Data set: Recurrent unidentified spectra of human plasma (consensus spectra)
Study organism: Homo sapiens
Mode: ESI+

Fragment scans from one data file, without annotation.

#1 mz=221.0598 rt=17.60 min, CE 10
-----
mz:71.086 intensity:3
mz:90.977 intensity:7
mz:139.007 intensity:3
mz:157.017 intensity:13
mz:175.028 intensity:100
mz:176.031 intensity:3
mz:180.033 intensity:11
mz:193.038 intensity:48
mz:198.044 intensity:82
mz:199.048 intensity:4
mz:199.064 intensity:3
mz:201.096 intensity:3
mz:210.101 intensity:6
mz:216.054 intensity:24
-----

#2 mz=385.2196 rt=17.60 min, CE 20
-----
mz:97.065 intensity:1
mz:109.065 intensity:1
mz:317.029 intensity:1
mz:361.997 intensity:1
mz:367.336 intensity:1
mz:385.220 intensity:100
-----

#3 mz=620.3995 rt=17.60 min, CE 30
-----
mz:492.351 intensity:1
mz:620.399 intensity:100
-----

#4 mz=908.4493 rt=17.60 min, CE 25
-----
mz:84.081 intensity:23
mz:101.071 intensity:34
mz:114.055 intensity:34
mz:129.102 intensity:100
mz:136.076 intensity:25
mz:226.119 intensity:40
mz:242.114 intensity:56
mz:244.129 intensity:60
mz:257.125 intensity:25
mz:259.140 intensity:16
mz:280.129 intensity:21
mz:370.172 intensity:48
mz:408.224 intensity:26
mz:441.209 intensity:39
-----

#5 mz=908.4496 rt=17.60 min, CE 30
-----
mz:84.045 intensity:21
mz:84.081 intensity:46
mz:86.061 intensity:16
mz:101.072 intensity:52
mz:114.055 intensity:46
mz:129.103 intensity:100
mz:136.076 intensity:28
mz:226.119 intensity:45
mz:240.098 intensity:16
mz:242.114 intensity:66
mz:244.130 intensity:46
mz:257.125 intensity:26
mz:370.172 intensity:36
mz:441.210 intensity:32
-----

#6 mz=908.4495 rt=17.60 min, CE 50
-----
mz:84.045 intensity:67
mz:84.081 intensity:100
mz:86.061 intensity:19
mz:101.072 intensity:57
mz:114.055 intensity:35
mz:129.066 intensity:17
mz:129.103 intensity:94
mz:136.076 intensity:44
mz:209.092 intensity:14
mz:226.119 intensity:32
mz:240.098 intensity:19
mz:242.114 intensity:21
mz:244.130 intensity:11
mz:249.160 intensity:14
-----

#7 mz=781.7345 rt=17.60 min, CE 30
-----
mz:70.065 intensity:100
mz:71.068 intensity:3
mz:72.080 intensity:9
mz:86.096 intensity:9
mz:110.071 intensity:33
mz:146.981 intensity:4
mz:155.081 intensity:7
mz:184.073 intensity:11
mz:263.139 intensity:90
mz:264.142 intensity:12
mz:310.139 intensity:11
mz:350.229 intensity:5
mz:382.187 intensity:4
mz:464.214 intensity:8
-----

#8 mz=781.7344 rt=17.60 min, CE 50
-----
mz:70.065 intensity:100
mz:72.080 intensity:5
mz:86.096 intensity:9
mz:110.071 intensity:49
mz:115.086 intensity:4
mz:127.086 intensity:5
mz:155.081 intensity:6
mz:209.103 intensity:6
mz:213.087 intensity:7
mz:263.139 intensity:7
mz:310.139 intensity:6
mz:314.145 intensity:7
mz:331.172 intensity:6
mz:350.145 intensity:4
-----

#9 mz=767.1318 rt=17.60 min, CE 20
-----
mz:263.137 intensity:3
mz:304.174 intensity:1
mz:440.672 intensity:6
mz:441.174 intensity:4
mz:546.713 intensity:2
mz:596.248 intensity:3
mz:596.749 intensity:2
mz:762.627 intensity:2
mz:762.880 intensity:5
mz:763.130 intensity:4
mz:763.377 intensity:1
mz:763.631 intensity:3
mz:763.880 intensity:1
mz:767.131 intensity:100
-----

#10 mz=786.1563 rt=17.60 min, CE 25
-----
mz:70.065 intensity:44
mz:72.080 intensity:11
mz:110.071 intensity:18
mz:184.073 intensity:25
mz:263.139 intensity:100
mz:264.142 intensity:15
mz:310.140 intensity:5
mz:421.701 intensity:6
mz:464.214 intensity:5
mz:527.740 intensity:7
mz:528.243 intensity:5
mz:577.275 intensity:6
mz:577.777 intensity:4
mz:786.158 intensity:8
-----

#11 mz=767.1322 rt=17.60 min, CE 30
-----
mz:70.062 intensity:100
mz:110.069 intensity:26
mz:263.137 intensity:97
mz:287.148 intensity:45
mz:304.175 intensity:29
mz:440.673 intensity:92
mz:441.174 intensity:37
mz:546.713 intensity:46
mz:547.215 intensity:27
mz:596.247 intensity:39
mz:596.749 intensity:27
mz:762.880 intensity:36
mz:763.130 intensity:28
mz:767.132 intensity:93
-----

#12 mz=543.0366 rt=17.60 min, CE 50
-----
mz:70.065 intensity:100
mz:71.068 intensity:4
mz:86.096 intensity:11
mz:110.071 intensity:30
mz:112.087 intensity:3
mz:127.086 intensity:8
mz:155.081 intensity:4
mz:185.092 intensity:4
mz:213.087 intensity:9
mz:225.171 intensity:11
mz:253.166 intensity:3
mz:263.139 intensity:7
mz:440.297 intensity:5
mz:525.387 intensity:3
-----

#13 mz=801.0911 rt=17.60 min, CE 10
-----
mz:798.586 intensity:3
mz:799.087 intensity:3
mz:801.092 intensity:100
-----

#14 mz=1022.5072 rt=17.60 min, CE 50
-----
mz:70.062 intensity:100
mz:72.077 intensity:9
mz:84.041 intensity:9
mz:86.093 intensity:14
mz:110.068 intensity:34
mz:112.083 intensity:9
mz:115.083 intensity:14
mz:120.077 intensity:37
mz:136.072 intensity:12
mz:138.063 intensity:9
mz:155.078 intensity:27
mz:245.126 intensity:13
mz:254.147 intensity:14
mz:287.147 intensity:42
-----

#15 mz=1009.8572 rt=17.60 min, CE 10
-----
mz:70.989 intensity:1
mz:94.118 intensity:1
mz:155.887 intensity:1
mz:248.219 intensity:1
mz:300.992 intensity:1
mz:303.716 intensity:1
mz:333.739 intensity:1
mz:394.723 intensity:1
mz:402.113 intensity:1
mz:432.138 intensity:1
mz:594.985 intensity:1
mz:831.060 intensity:1
mz:889.546 intensity:1
mz:1009.858 intensity:100
-----

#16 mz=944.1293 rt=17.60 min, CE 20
-----
mz:147.077 intensity:3
mz:294.146 intensity:3
mz:334.156 intensity:2
mz:395.194 intensity:3
mz:532.222 intensity:2
mz:550.232 intensity:5
mz:611.267 intensity:9
mz:633.269 intensity:5
mz:651.279 intensity:8
mz:780.339 intensity:4
mz:798.347 intensity:6
mz:894.784 intensity:3
mz:938.799 intensity:3
mz:944.128 intensity:100
-----

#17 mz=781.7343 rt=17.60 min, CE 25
-----
mz:70.065 intensity:48
mz:72.080 intensity:7
mz:86.096 intensity:6
mz:110.071 intensity:13
mz:155.081 intensity:4
mz:263.139 intensity:100
mz:264.142 intensity:15
mz:310.139 intensity:5
mz:421.701 intensity:6
mz:464.213 intensity:7
mz:527.740 intensity:7
mz:528.242 intensity:4
mz:577.274 intensity:4
mz:727.447 intensity:4
-----

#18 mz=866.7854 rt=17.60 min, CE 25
-----
mz:110.067 intensity:25
mz:298.148 intensity:18
mz:510.228 intensity:21
mz:609.297 intensity:16
mz:764.427 intensity:9
mz:804.425 intensity:8
mz:813.423 intensity:10
mz:813.758 intensity:10
mz:828.441 intensity:11
mz:828.776 intensity:17
mz:829.110 intensity:10
mz:837.102 intensity:10
mz:837.437 intensity:15
mz:866.785 intensity:100
-----

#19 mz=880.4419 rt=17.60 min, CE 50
-----
mz:84.044 intensity:100
mz:86.096 intensity:81
mz:101.071 intensity:57
mz:102.055 intensity:17
mz:120.081 intensity:62
mz:129.066 intensity:11
mz:173.129 intensity:14
mz:186.091 intensity:11
mz:197.129 intensity:40
mz:215.139 intensity:37
mz:225.123 intensity:9
mz:230.128 intensity:18
mz:231.113 intensity:22
mz:259.108 intensity:14
-----

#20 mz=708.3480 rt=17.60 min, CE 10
-----
mz:127.931 intensity:1
mz:219.208 intensity:1
mz:336.030 intensity:1
mz:521.219 intensity:1
mz:586.929 intensity:1
mz:678.159 intensity:1
mz:703.852 intensity:2
mz:706.810 intensity:1
mz:708.347 intensity:100
-----

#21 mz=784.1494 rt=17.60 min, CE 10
-----
mz:132.102 intensity:1
mz:243.134 intensity:2
mz:244.092 intensity:2
mz:751.378 intensity:1
mz:779.648 intensity:6
mz:779.897 intensity:10
mz:780.146 intensity:7
mz:780.396 intensity:5
mz:780.650 intensity:4
mz:784.149 intensity:100
-----

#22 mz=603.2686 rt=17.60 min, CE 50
-----
mz:67.054 intensity:4
mz:70.065 intensity:3
mz:81.070 intensity:3
mz:84.045 intensity:3
mz:86.097 intensity:3
mz:95.086 intensity:3
mz:189.043 intensity:3
mz:209.049 intensity:3
mz:227.059 intensity:33
mz:245.070 intensity:100
mz:246.073 intensity:4
mz:262.253 intensity:3
mz:263.080 intensity:66
mz:264.084 intensity:2
-----

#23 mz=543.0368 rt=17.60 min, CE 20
-----
mz:70.065 intensity:100
mz:86.096 intensity:24
mz:110.071 intensity:5
mz:155.081 intensity:15
mz:263.139 intensity:30
mz:354.231 intensity:13
mz:440.298 intensity:20
mz:488.229 intensity:27
mz:488.564 intensity:26
mz:488.899 intensity:9
mz:525.387 intensity:7
mz:539.588 intensity:29
mz:539.922 intensity:29
mz:540.256 intensity:14
-----

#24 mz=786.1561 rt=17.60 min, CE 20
-----
mz:70.062 intensity:4
mz:263.137 intensity:19
mz:264.141 intensity:3
mz:421.699 intensity:2
mz:527.739 intensity:7
mz:528.240 intensity:3
mz:577.273 intensity:21
mz:577.775 intensity:14
mz:578.277 intensity:5
mz:763.435 intensity:2
mz:763.936 intensity:2
mz:781.901 intensity:2
mz:782.401 intensity:2
mz:786.155 intensity:100
-----

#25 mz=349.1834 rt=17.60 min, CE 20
-----
mz:349.183 intensity:100
-----

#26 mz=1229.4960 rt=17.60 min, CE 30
-----
mz:72.081 intensity:35
mz:120.081 intensity:100
mz:169.098 intensity:27
mz:185.056 intensity:28
mz:226.083 intensity:18
mz:231.062 intensity:23
mz:244.093 intensity:50
mz:259.093 intensity:13
mz:330.130 intensity:18
mz:334.140 intensity:15
mz:345.104 intensity:46
mz:373.136 intensity:27
mz:427.146 intensity:16
mz:474.147 intensity:23
-----

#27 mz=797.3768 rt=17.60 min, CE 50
-----
mz:56.049 intensity:14
mz:70.065 intensity:81
mz:74.060 intensity:11
mz:84.044 intensity:7
mz:86.096 intensity:100
mz:102.055 intensity:8
mz:104.053 intensity:16
mz:110.071 intensity:7
mz:112.087 intensity:8
mz:115.086 intensity:7
mz:157.133 intensity:35
mz:171.076 intensity:9
mz:199.107 intensity:11
mz:227.103 intensity:13
-----

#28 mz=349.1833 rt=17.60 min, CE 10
-----
mz:349.183 intensity:100
-----

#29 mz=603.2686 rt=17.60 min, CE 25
-----
mz:86.097 intensity:2
mz:95.086 intensity:1
mz:110.071 intensity:1
mz:236.237 intensity:1
mz:245.070 intensity:6
mz:262.253 intensity:5
mz:263.080 intensity:5
mz:415.164 intensity:100
mz:416.167 intensity:10
mz:584.577 intensity:4
mz:585.579 intensity:1
-----

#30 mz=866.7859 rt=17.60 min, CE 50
-----
mz:70.061 intensity:84
mz:72.077 intensity:10
mz:83.056 intensity:6
mz:86.092 intensity:16
mz:110.067 intensity:100
mz:112.083 intensity:10
mz:115.083 intensity:11
mz:120.077 intensity:9
mz:155.078 intensity:17
mz:209.100 intensity:9
mz:213.084 intensity:8
mz:235.104 intensity:15
mz:287.147 intensity:9
mz:310.137 intensity:14
-----

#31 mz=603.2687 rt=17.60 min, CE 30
-----
mz:70.065 intensity:2
mz:83.086 intensity:1
mz:86.097 intensity:3
mz:95.086 intensity:2
mz:110.071 intensity:2
mz:129.102 intensity:1
mz:227.060 intensity:2
mz:236.237 intensity:2
mz:245.070 intensity:28
mz:262.253 intensity:6
mz:263.080 intensity:27
mz:415.164 intensity:100
mz:416.167 intensity:8
mz:584.575 intensity:3
-----

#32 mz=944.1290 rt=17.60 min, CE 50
-----
mz:70.066 intensity:40
mz:84.045 intensity:100
mz:84.081 intensity:28
mz:86.097 intensity:91
mz:101.072 intensity:53
mz:102.055 intensity:35
mz:110.072 intensity:69
mz:120.081 intensity:28
mz:129.066 intensity:21
mz:129.103 intensity:18
mz:147.077 intensity:14
mz:159.092 intensity:19
mz:197.129 intensity:27
mz:215.139 intensity:49
-----

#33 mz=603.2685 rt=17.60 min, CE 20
-----
mz:86.096 intensity:2
mz:236.238 intensity:2
mz:262.253 intensity:5
mz:415.164 intensity:100
mz:416.167 intensity:8
mz:584.576 intensity:3
mz:585.580 intensity:2
-----

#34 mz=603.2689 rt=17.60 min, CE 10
-----
mz:415.164 intensity:100
mz:416.168 intensity:10
mz:603.269 intensity:4
-----

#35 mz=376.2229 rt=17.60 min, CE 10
-----
mz:70.065 intensity:1
mz:178.230 intensity:1
mz:217.133 intensity:1
mz:245.128 intensity:17
mz:279.170 intensity:3
mz:352.832 intensity:2
mz:352.927 intensity:1
mz:376.223 intensity:100
-----

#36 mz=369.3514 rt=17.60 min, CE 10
-----
mz:89.059 intensity:1
mz:147.117 intensity:1
mz:161.132 intensity:1
mz:220.934 intensity:2
mz:304.858 intensity:1
mz:322.870 intensity:1
mz:327.201 intensity:4
mz:369.351 intensity:100
-----

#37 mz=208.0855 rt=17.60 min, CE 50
-----
mz:55.054 intensity:7
mz:56.965 intensity:21
mz:67.054 intensity:2
mz:79.054 intensity:2
mz:81.070 intensity:2
mz:84.960 intensity:100
mz:102.970 intensity:28
mz:120.981 intensity:18
mz:125.986 intensity:2
mz:138.991 intensity:4
mz:143.997 intensity:2
mz:171.033 intensity:3
mz:189.044 intensity:5
mz:201.044 intensity:2
-----

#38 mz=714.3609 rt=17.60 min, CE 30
-----
mz:70.065 intensity:74
mz:72.080 intensity:28
mz:86.096 intensity:4
mz:110.071 intensity:100
mz:111.074 intensity:5
mz:186.123 intensity:10
mz:187.107 intensity:7
mz:213.087 intensity:6
mz:225.098 intensity:6
mz:263.139 intensity:74
mz:264.142 intensity:11
mz:310.139 intensity:7
mz:352.161 intensity:5
mz:421.700 intensity:5
-----

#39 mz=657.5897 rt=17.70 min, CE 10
-----
mz:86.094 intensity:4
mz:129.101 intensity:1
mz:270.180 intensity:1
mz:449.758 intensity:2
mz:492.303 intensity:3
mz:506.300 intensity:43
mz:506.801 intensity:22
mz:507.303 intensity:7
mz:539.587 intensity:51
mz:539.922 intensity:42
mz:540.256 intensity:19
mz:540.591 intensity:6
mz:577.277 intensity:2
mz:657.589 intensity:100
-----

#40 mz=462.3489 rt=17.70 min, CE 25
-----
mz:210.148 intensity:67
mz:227.175 intensity:14
mz:228.159 intensity:27
mz:245.186 intensity:27
mz:276.727 intensity:28
mz:337.212 intensity:22
mz:340.259 intensity:31
mz:340.761 intensity:11
mz:389.812 intensity:100
mz:390.313 intensity:41
mz:398.325 intensity:16
mz:453.343 intensity:86
mz:453.845 intensity:40
mz:462.349 intensity:75
-----

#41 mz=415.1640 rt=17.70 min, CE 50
-----
mz:56.964 intensity:4
mz:89.059 intensity:2
mz:171.032 intensity:16
mz:183.033 intensity:3
mz:189.043 intensity:17
mz:201.043 intensity:3
mz:209.048 intensity:16
mz:227.059 intensity:100
mz:228.062 intensity:7
mz:245.069 intensity:96
mz:246.073 intensity:7
mz:250.075 intensity:5
mz:263.080 intensity:20
mz:268.085 intensity:4
-----

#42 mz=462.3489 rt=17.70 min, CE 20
-----
mz:210.148 intensity:5
mz:227.175 intensity:2
mz:228.159 intensity:4
mz:245.186 intensity:5
mz:337.212 intensity:3
mz:340.259 intensity:4
mz:355.222 intensity:3
mz:389.812 intensity:15
mz:390.313 intensity:7
mz:398.325 intensity:2
mz:453.343 intensity:39
mz:453.845 intensity:19
mz:454.346 intensity:4
mz:462.349 intensity:100
-----

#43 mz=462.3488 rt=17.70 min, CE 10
-----
mz:439.975 intensity:1
mz:453.344 intensity:1
mz:453.845 intensity:1
mz:462.349 intensity:100
-----

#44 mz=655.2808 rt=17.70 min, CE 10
-----
mz:72.081 intensity:10
mz:118.086 intensity:26
mz:175.108 intensity:36
mz:232.129 intensity:14
mz:289.151 intensity:100
mz:290.154 intensity:9
mz:389.130 intensity:13
mz:418.193 intensity:62
mz:419.196 intensity:9
mz:489.230 intensity:66
mz:490.233 intensity:12
mz:561.178 intensity:11
mz:602.314 intensity:12
mz:655.281 intensity:24
-----

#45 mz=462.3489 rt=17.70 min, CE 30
-----
mz:100.112 intensity:14
mz:210.148 intensity:100
mz:227.175 intensity:21
mz:228.159 intensity:20
mz:245.186 intensity:21
mz:276.727 intensity:44
mz:277.229 intensity:12
mz:337.212 intensity:15
mz:340.259 intensity:19
mz:343.306 intensity:15
mz:389.811 intensity:47
mz:390.313 intensity:19
mz:398.325 intensity:12
mz:453.341 intensity:18
-----

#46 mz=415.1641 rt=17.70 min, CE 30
-----
mz:89.059 intensity:6
mz:133.085 intensity:2
mz:227.059 intensity:15
mz:245.069 intensity:100
mz:246.073 intensity:6
mz:263.080 intensity:49
mz:264.083 intensity:3
mz:268.085 intensity:4
mz:286.096 intensity:1
mz:415.164 intensity:10
-----

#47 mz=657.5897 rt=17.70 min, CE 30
-----
mz:70.062 intensity:100
mz:72.078 intensity:20
mz:86.094 intensity:86
mz:110.069 intensity:34
mz:127.084 intensity:14
mz:129.100 intensity:36
mz:155.079 intensity:32
mz:157.095 intensity:14
mz:263.137 intensity:96
mz:464.213 intensity:14
mz:488.229 intensity:30
mz:488.563 intensity:24
mz:539.587 intensity:22
mz:539.921 intensity:22
-----

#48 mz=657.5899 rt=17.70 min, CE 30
-----
mz:70.065 intensity:100
mz:71.068 intensity:4
mz:72.080 intensity:17
mz:86.096 intensity:51
mz:110.071 intensity:34
mz:127.086 intensity:13
mz:129.102 intensity:24
mz:155.081 intensity:20
mz:157.097 intensity:6
mz:197.165 intensity:4
mz:213.087 intensity:7
mz:263.139 intensity:56
mz:264.142 intensity:8
mz:310.139 intensity:9
-----

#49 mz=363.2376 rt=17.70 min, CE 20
-----
mz:80.948 intensity:4
mz:90.977 intensity:6
mz:109.065 intensity:17
mz:123.080 intensity:10
mz:125.096 intensity:4
mz:158.964 intensity:4
mz:221.154 intensity:4
mz:223.133 intensity:4
mz:237.148 intensity:14
mz:273.185 intensity:14
mz:291.195 intensity:100
mz:292.199 intensity:14
mz:294.877 intensity:4
mz:309.206 intensity:6
-----

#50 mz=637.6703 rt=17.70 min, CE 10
-----
mz:637.391 intensity:1
mz:637.670 intensity:42
mz:637.837 intensity:95
mz:638.004 intensity:100
-----

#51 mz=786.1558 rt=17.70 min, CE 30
-----
mz:70.062 intensity:74
mz:72.078 intensity:16
mz:110.068 intensity:36
mz:263.137 intensity:100
mz:264.140 intensity:14
mz:310.138 intensity:8
mz:421.699 intensity:10
mz:464.212 intensity:10
mz:527.739 intensity:21
mz:528.241 intensity:13
mz:577.273 intensity:15
mz:577.775 intensity:11
mz:763.433 intensity:14
mz:763.934 intensity:10
-----

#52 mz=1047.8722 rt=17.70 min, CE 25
-----
mz:70.063 intensity:16
mz:110.069 intensity:62
mz:235.117 intensity:14
mz:263.137 intensity:100
mz:382.186 intensity:27
mz:400.196 intensity:52
mz:418.218 intensity:20
mz:860.453 intensity:16
mz:860.787 intensity:24
mz:915.142 intensity:16
mz:951.498 intensity:16
mz:960.828 intensity:23
mz:961.163 intensity:21
mz:1047.871 intensity:60
-----

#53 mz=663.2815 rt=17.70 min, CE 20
-----
mz:70.065 intensity:2
mz:86.096 intensity:2
mz:110.071 intensity:5
mz:129.102 intensity:1
mz:155.081 intensity:1
mz:263.139 intensity:3
mz:663.281 intensity:100
-----

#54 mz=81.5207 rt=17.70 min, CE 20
-----
mz:53.039 intensity:2
mz:54.034 intensity:3
mz:56.965 intensity:100
mz:74.975 intensity:1
mz:79.018 intensity:4
mz:79.054 intensity:1
-----

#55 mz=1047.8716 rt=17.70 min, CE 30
-----
mz:70.061 intensity:24
mz:110.067 intensity:100
mz:235.115 intensity:14
mz:263.136 intensity:64
mz:264.139 intensity:8
mz:301.126 intensity:11
mz:364.174 intensity:9
mz:382.185 intensity:21
mz:400.195 intensity:21
mz:418.217 intensity:15
mz:837.108 intensity:9
mz:860.453 intensity:10
mz:860.786 intensity:13
mz:861.122 intensity:9
-----

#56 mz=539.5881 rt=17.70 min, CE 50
-----
mz:70.065 intensity:100
mz:71.068 intensity:4
mz:72.081 intensity:2
mz:110.071 intensity:38
mz:127.086 intensity:12
mz:136.076 intensity:2
mz:155.081 intensity:7
mz:185.092 intensity:4
mz:209.103 intensity:2
mz:213.087 intensity:8
mz:235.119 intensity:2
mz:263.139 intensity:5
mz:310.140 intensity:4
mz:350.146 intensity:3
-----

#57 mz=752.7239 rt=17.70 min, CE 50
-----
mz:70.064 intensity:100
mz:71.067 intensity:4
mz:72.080 intensity:7
mz:86.095 intensity:7
mz:110.070 intensity:49
mz:127.086 intensity:4
mz:155.080 intensity:5
mz:209.102 intensity:5
mz:213.086 intensity:5
mz:227.113 intensity:14
mz:244.139 intensity:5
mz:263.138 intensity:7
mz:310.139 intensity:7
mz:340.197 intensity:4
-----

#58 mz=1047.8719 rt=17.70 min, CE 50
-----
mz:70.061 intensity:83
mz:83.057 intensity:8
mz:86.093 intensity:10
mz:93.041 intensity:6
mz:110.067 intensity:100
mz:112.083 intensity:10
mz:115.083 intensity:6
mz:120.077 intensity:13
mz:155.078 intensity:14
mz:209.100 intensity:5
mz:213.084 intensity:6
mz:234.120 intensity:11
mz:263.136 intensity:7
mz:310.137 intensity:12
-----

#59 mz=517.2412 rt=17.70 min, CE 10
-----
mz:263.139 intensity:2
mz:512.738 intensity:2
mz:512.986 intensity:1
mz:513.241 intensity:1
mz:517.241 intensity:100
-----

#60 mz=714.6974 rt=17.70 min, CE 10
-----
mz:714.194 intensity:5
mz:714.199 intensity:1
mz:714.363 intensity:64
mz:714.529 intensity:96
mz:714.696 intensity:100
mz:714.862 intensity:89
mz:715.029 intensity:49
mz:715.196 intensity:24
-----

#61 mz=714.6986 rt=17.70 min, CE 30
-----
mz:70.065 intensity:80
mz:72.080 intensity:33
mz:86.096 intensity:6
mz:110.071 intensity:100
mz:111.074 intensity:5
mz:141.102 intensity:5
mz:186.123 intensity:31
mz:213.087 intensity:7
mz:225.098 intensity:6
mz:263.139 intensity:75
mz:264.142 intensity:11
mz:310.139 intensity:6
mz:333.167 intensity:7
mz:351.177 intensity:6
-----

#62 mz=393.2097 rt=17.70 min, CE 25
-----
mz:64.977 intensity:1
mz:80.947 intensity:2
mz:90.976 intensity:1
mz:149.023 intensity:1
mz:320.830 intensity:1
mz:322.253 intensity:1
mz:329.022 intensity:1
mz:347.032 intensity:1
mz:393.210 intensity:100
-----

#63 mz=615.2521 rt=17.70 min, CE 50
-----
mz:60.044 intensity:33
mz:70.029 intensity:5
mz:70.065 intensity:9
mz:72.081 intensity:20
mz:86.096 intensity:6
mz:90.055 intensity:4
mz:103.054 intensity:5
mz:120.081 intensity:100
mz:121.084 intensity:6
mz:159.077 intensity:4
mz:177.087 intensity:10
mz:185.055 intensity:5
mz:231.061 intensity:4
mz:244.093 intensity:5
-----

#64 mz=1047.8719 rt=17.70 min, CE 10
-----
mz:186.997 intensity:1
mz:187.796 intensity:1
mz:473.203 intensity:1
mz:755.583 intensity:1
mz:883.808 intensity:1
mz:978.407 intensity:1
mz:1043.195 intensity:1
mz:1047.871 intensity:100
-----

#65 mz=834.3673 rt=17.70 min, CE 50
-----
mz:56.049 intensity:11
mz:70.065 intensity:58
mz:84.044 intensity:95
mz:84.081 intensity:16
mz:86.096 intensity:12
mz:101.071 intensity:51
mz:110.071 intensity:18
mz:120.081 intensity:66
mz:136.076 intensity:100
mz:140.070 intensity:13
mz:167.081 intensity:13
mz:202.086 intensity:15
mz:247.107 intensity:36
mz:265.118 intensity:18
-----

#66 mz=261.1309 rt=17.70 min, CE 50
-----
mz:56.964 intensity:100
mz:84.959 intensity:94
mz:93.057 intensity:43
mz:102.970 intensity:19
mz:106.064 intensity:15
mz:111.891 intensity:24
mz:129.902 intensity:38
mz:133.016 intensity:12
mz:135.032 intensity:14
mz:138.033 intensity:17
mz:140.029 intensity:36
mz:147.913 intensity:31
mz:165.923 intensity:30
mz:261.131 intensity:29
-----

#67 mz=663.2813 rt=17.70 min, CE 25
-----
mz:70.065 intensity:4
mz:72.080 intensity:1
mz:86.096 intensity:2
mz:103.039 intensity:1
mz:110.071 intensity:6
mz:120.080 intensity:1
mz:129.102 intensity:1
mz:155.081 intensity:1
mz:263.139 intensity:2
mz:310.140 intensity:1
mz:663.281 intensity:100
-----

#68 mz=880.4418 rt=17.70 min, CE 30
-----
mz:84.044 intensity:38
mz:86.096 intensity:53
mz:101.071 intensity:100
mz:120.080 intensity:17
mz:197.128 intensity:37
mz:215.139 intensity:27
mz:225.123 intensity:39
mz:242.150 intensity:36
mz:243.134 intensity:22
mz:276.134 intensity:22
mz:312.155 intensity:18
mz:345.155 intensity:20
mz:353.182 intensity:73
mz:371.192 intensity:38
-----

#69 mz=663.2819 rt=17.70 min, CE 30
-----
mz:70.065 intensity:11
mz:72.081 intensity:2
mz:80.948 intensity:1
mz:86.097 intensity:3
mz:103.039 intensity:1
mz:110.071 intensity:13
mz:120.081 intensity:1
mz:129.102 intensity:2
mz:136.076 intensity:1
mz:155.081 intensity:2
mz:162.102 intensity:1
mz:263.139 intensity:2
mz:605.275 intensity:3
mz:663.281 intensity:100
-----

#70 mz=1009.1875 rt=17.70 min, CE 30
-----
mz:70.063 intensity:12
mz:72.078 intensity:32
mz:74.058 intensity:11
mz:84.042 intensity:29
mz:84.078 intensity:8
mz:88.037 intensity:16
mz:91.052 intensity:8
mz:101.069 intensity:12
mz:120.063 intensity:19
mz:129.100 intensity:8
mz:133.058 intensity:21
mz:136.073 intensity:100
mz:137.077 intensity:8
mz:244.091 intensity:10
-----

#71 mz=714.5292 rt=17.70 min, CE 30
-----
mz:70.065 intensity:73
mz:72.081 intensity:32
mz:86.096 intensity:5
mz:110.071 intensity:100
mz:111.074 intensity:6
mz:141.102 intensity:5
mz:186.124 intensity:28
mz:213.087 intensity:6
mz:225.098 intensity:6
mz:263.139 intensity:75
mz:264.142 intensity:10
mz:310.139 intensity:8
mz:333.167 intensity:6
mz:351.177 intensity:6
-----

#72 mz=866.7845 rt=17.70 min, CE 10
-----
mz:178.225 intensity:1
mz:866.784 intensity:100
-----

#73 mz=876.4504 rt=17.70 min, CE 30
-----
mz:70.063 intensity:100
mz:72.079 intensity:7
mz:86.094 intensity:33
mz:110.069 intensity:28
mz:129.100 intensity:12
mz:155.080 intensity:15
mz:157.095 intensity:6
mz:263.138 intensity:93
mz:264.141 intensity:12
mz:310.138 intensity:12
mz:400.197 intensity:6
mz:418.207 intensity:7
mz:464.213 intensity:13
mz:527.740 intensity:5
-----

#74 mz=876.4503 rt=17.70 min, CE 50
-----
mz:70.063 intensity:100
mz:72.078 intensity:9
mz:86.094 intensity:22
mz:110.069 intensity:46
mz:127.084 intensity:7
mz:129.100 intensity:10
mz:155.079 intensity:9
mz:209.101 intensity:5
mz:213.085 intensity:7
mz:235.117 intensity:4
mz:263.137 intensity:9
mz:310.138 intensity:9
mz:350.144 intensity:5
mz:352.124 intensity:4
-----

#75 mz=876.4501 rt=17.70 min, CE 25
-----
mz:70.063 intensity:48
mz:86.094 intensity:20
mz:110.069 intensity:10
mz:263.137 intensity:100
mz:264.141 intensity:13
mz:464.213 intensity:14
mz:527.740 intensity:17
mz:528.241 intensity:10
mz:577.274 intensity:13
mz:731.840 intensity:14
mz:732.342 intensity:12
mz:808.878 intensity:18
mz:809.379 intensity:16
mz:876.450 intensity:17
-----

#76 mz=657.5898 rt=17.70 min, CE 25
-----
mz:70.063 intensity:71
mz:72.079 intensity:21
mz:86.095 intensity:100
mz:110.070 intensity:18
mz:129.101 intensity:41
mz:155.080 intensity:26
mz:157.096 intensity:16
mz:263.138 intensity:90
mz:464.213 intensity:14
mz:488.229 intensity:40
mz:488.564 intensity:30
mz:539.587 intensity:83
mz:539.922 intensity:75
mz:540.256 intensity:34
-----

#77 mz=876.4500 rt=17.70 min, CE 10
-----
mz:876.450 intensity:67
mz:876.784 intensity:100
-----

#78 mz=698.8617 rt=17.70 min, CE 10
-----
mz:104.053 intensity:2
mz:133.032 intensity:1
mz:150.058 intensity:17
mz:261.090 intensity:3
mz:279.100 intensity:6
mz:661.598 intensity:1
mz:661.849 intensity:2
mz:662.100 intensity:1
mz:694.359 intensity:2
mz:694.609 intensity:4
mz:694.860 intensity:3
mz:695.112 intensity:1
mz:698.862 intensity:100
-----

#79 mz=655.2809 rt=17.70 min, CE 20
-----
mz:72.081 intensity:59
mz:118.086 intensity:67
mz:129.102 intensity:19
mz:172.072 intensity:14
mz:175.108 intensity:100
mz:232.129 intensity:25
mz:242.077 intensity:10
mz:271.140 intensity:17
mz:289.151 intensity:76
mz:389.130 intensity:14
mz:400.182 intensity:11
mz:418.193 intensity:46
mz:489.230 intensity:61
mz:490.233 intensity:10
-----

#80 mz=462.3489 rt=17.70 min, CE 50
-----
mz:55.054 intensity:8
mz:83.085 intensity:12
mz:100.075 intensity:6
mz:100.112 intensity:100
mz:111.044 intensity:13
mz:128.070 intensity:15
mz:182.154 intensity:50
mz:209.165 intensity:39
mz:210.148 intensity:57
mz:213.178 intensity:12
mz:226.191 intensity:7
mz:227.175 intensity:14
mz:326.280 intensity:11
mz:343.306 intensity:33
-----

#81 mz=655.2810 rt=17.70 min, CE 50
-----
mz:72.081 intensity:100
mz:84.044 intensity:22
mz:86.096 intensity:31
mz:88.039 intensity:13
mz:102.055 intensity:29
mz:115.050 intensity:19
mz:118.086 intensity:51
mz:120.081 intensity:68
mz:129.102 intensity:51
mz:169.061 intensity:20
mz:175.108 intensity:30
mz:185.056 intensity:27
mz:187.071 intensity:23
mz:242.077 intensity:14
-----

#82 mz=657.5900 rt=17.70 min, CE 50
-----
mz:70.064 intensity:100
mz:71.067 intensity:4
mz:72.079 intensity:14
mz:86.095 intensity:29
mz:110.070 intensity:38
mz:127.085 intensity:12
mz:129.101 intensity:14
mz:155.080 intensity:11
mz:209.102 intensity:3
mz:213.086 intensity:8
mz:235.118 intensity:3
mz:263.138 intensity:11
mz:310.139 intensity:6
mz:350.145 intensity:3
-----

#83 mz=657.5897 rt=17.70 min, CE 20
-----
mz:70.063 intensity:12
mz:86.095 intensity:39
mz:129.101 intensity:14
mz:263.138 intensity:17
mz:449.758 intensity:14
mz:488.229 intensity:14
mz:488.563 intensity:10
mz:492.303 intensity:15
mz:506.300 intensity:17
mz:506.802 intensity:9
mz:539.587 intensity:100
mz:539.922 intensity:88
mz:540.256 intensity:39
mz:540.590 intensity:12
-----

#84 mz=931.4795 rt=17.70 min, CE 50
-----
mz:70.064 intensity:100
mz:84.043 intensity:75
mz:84.080 intensity:58
mz:86.095 intensity:70
mz:101.070 intensity:42
mz:102.054 intensity:33
mz:110.070 intensity:73
mz:129.101 intensity:30
mz:150.057 intensity:19
mz:167.081 intensity:20
mz:183.148 intensity:27
mz:197.128 intensity:22
mz:213.086 intensity:15
mz:215.138 intensity:38
-----

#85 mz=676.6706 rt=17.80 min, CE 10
-----
mz:242.149 intensity:2
mz:367.233 intensity:2
mz:395.228 intensity:3
mz:412.255 intensity:10
mz:413.258 intensity:2
mz:539.587 intensity:1
mz:539.922 intensity:1
mz:577.275 intensity:2
mz:577.776 intensity:1
mz:670.666 intensity:4
mz:670.999 intensity:6
mz:671.333 intensity:5
mz:671.668 intensity:2
mz:676.670 intensity:100
-----

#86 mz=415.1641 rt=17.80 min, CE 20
-----
mz:89.059 intensity:4
mz:133.085 intensity:4
mz:177.112 intensity:1
mz:227.059 intensity:4
mz:245.069 intensity:34
mz:246.073 intensity:2
mz:263.080 intensity:19
mz:264.083 intensity:1
mz:268.086 intensity:2
mz:271.153 intensity:1
mz:286.096 intensity:1
mz:351.968 intensity:1
mz:397.153 intensity:1
mz:415.164 intensity:100
-----

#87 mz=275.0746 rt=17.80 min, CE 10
-----
mz:210.951 intensity:1
mz:211.076 intensity:11
mz:228.961 intensity:1
mz:233.967 intensity:1
mz:234.027 intensity:1
mz:275.074 intensity:100
-----

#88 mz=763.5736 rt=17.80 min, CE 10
-----
mz:274.091 intensity:16
mz:292.101 intensity:7
mz:672.943 intensity:1
mz:673.146 intensity:1
mz:673.343 intensity:1
mz:705.354 intensity:19
mz:705.555 intensity:37
mz:705.755 intensity:39
mz:705.955 intensity:29
mz:706.156 intensity:16
mz:706.357 intensity:5
mz:763.573 intensity:100
-----

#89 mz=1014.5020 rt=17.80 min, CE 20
-----
mz:242.148 intensity:28
mz:263.137 intensity:64
mz:299.169 intensity:60
mz:384.259 intensity:36
mz:394.243 intensity:27
mz:400.196 intensity:30
mz:412.254 intensity:100
mz:808.877 intensity:88
mz:809.379 intensity:74
mz:809.880 intensity:28
mz:1005.990 intensity:45
mz:1006.491 intensity:51
mz:1006.992 intensity:27
mz:1014.501 intensity:57
-----

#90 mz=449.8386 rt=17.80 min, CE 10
-----
mz:72.081 intensity:3
mz:88.039 intensity:3
mz:175.071 intensity:12
mz:203.066 intensity:17
mz:411.496 intensity:1
mz:415.195 intensity:1
mz:428.500 intensity:1
mz:437.831 intensity:1
mz:438.162 intensity:2
mz:438.496 intensity:1
mz:443.835 intensity:20
mz:444.169 intensity:12
mz:444.504 intensity:4
mz:449.839 intensity:100
-----

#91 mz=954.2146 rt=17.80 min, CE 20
-----
mz:204.083 intensity:13
mz:274.089 intensity:42
mz:292.099 intensity:15
mz:840.927 intensity:18
mz:841.178 intensity:35
mz:841.428 intensity:33
mz:841.679 intensity:22
mz:841.929 intensity:10
mz:881.440 intensity:52
mz:881.691 intensity:100
mz:881.941 intensity:99
mz:882.192 intensity:60
mz:882.443 intensity:37
mz:882.693 intensity:11
-----
